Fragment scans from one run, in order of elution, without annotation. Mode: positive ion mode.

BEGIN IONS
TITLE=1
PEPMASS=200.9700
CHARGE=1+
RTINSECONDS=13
84.9597 9
134.9987 23
153.0094 13
162.9937 26
172.9780 9
190.9885 100
191.9894 10
200.9727 16
END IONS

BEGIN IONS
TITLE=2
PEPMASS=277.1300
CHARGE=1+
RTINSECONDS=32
84.0808 5
86.0967 6
112.1500 3
130.0867 5
133.8374 3
152.0700 4
165.1019 5
230.1380 6
258.1339 4
277.1268 100
END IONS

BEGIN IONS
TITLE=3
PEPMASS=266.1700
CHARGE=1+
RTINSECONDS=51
58.0656 13
72.0687 7
91.0541 57
167.1147 7
266.1739 100
END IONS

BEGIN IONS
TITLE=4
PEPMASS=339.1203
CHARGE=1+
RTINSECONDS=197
54.0851 3
70.0651 3
155.9553 3
302.2210 4
339.1210 100
END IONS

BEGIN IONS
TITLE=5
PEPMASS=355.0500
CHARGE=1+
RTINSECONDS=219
82.9894 4
95.0851 4
211.8557 5
263.2122 16
355.0450 100
END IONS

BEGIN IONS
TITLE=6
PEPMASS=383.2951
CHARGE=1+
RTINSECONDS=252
51.9336 8
54.0516 8
61.9481 11
66.0340 9
81.0698 14
95.0855 24
99.0439 15
105.0704 11
109.1012 10
329.7525 11
347.2779 13
365.2831 22
383.2922 100
END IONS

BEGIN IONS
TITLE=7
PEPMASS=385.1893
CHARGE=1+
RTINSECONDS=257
71.0499 4
107.0858 7
349.1674 20
367.1793 27
385.1895 100
END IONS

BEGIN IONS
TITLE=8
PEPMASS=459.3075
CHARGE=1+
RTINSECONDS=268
74.9896 3
80.0889 2
81.0697 3
93.0698 4
97.1010 4
125.0957 4
128.0901 2
133.1015 4
160.2031 3
180.1021 4
201.8331 3
202.0845 4
221.0227 3
315.1667 4
459.3091 100
END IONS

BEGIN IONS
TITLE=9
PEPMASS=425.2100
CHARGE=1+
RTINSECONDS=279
55.0547 7
69.0695 7
81.0699 10
95.0856 10
107.0852 9
109.1014 11
115.1481 6
129.1313 6
133.0648 8
168.1018 10
287.3398 7
293.1830 7
365.2782 6
368.2897 6
425.2089 100
END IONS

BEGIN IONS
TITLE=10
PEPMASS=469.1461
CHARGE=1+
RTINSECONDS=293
81.0700 6
84.8897 4
97.1011 7
192.0943 5
243.0866 4
253.1118 6
311.8307 6
469.1464 100
END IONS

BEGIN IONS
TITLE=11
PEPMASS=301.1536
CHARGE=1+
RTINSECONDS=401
87.9710 7
95.0856 8
107.0593 7
115.0055 8
173.1328 8
216.0733 8
222.1205 7
255.2284 9
273.1590 13
274.0557 8
288.7480 8
301.1538 100
END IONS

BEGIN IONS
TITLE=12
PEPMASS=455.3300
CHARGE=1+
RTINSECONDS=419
115.0366 43
200.1123 2
455.3345 100
END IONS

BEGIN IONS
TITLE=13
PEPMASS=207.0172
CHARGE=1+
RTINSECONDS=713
115.9640 100
116.9717 5
133.9745 40
148.0866 4
156.9905 4
165.1133 5
165.9909 8
184.0014 13
END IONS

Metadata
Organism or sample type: Homo sapiens
Instrument: Q Exactive
Preparation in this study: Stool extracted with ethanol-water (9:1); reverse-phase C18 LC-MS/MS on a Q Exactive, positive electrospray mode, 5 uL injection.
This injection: method: C18 reverse phase, positive mode, Q Exactive; time: visit 2; treatment: baseline (normal sleep); material: stool; extract: ethanol-water (9:1)
Title: ONR Primary - Stool
Keywords: metabolomics, GNPS, Humans, Sleep
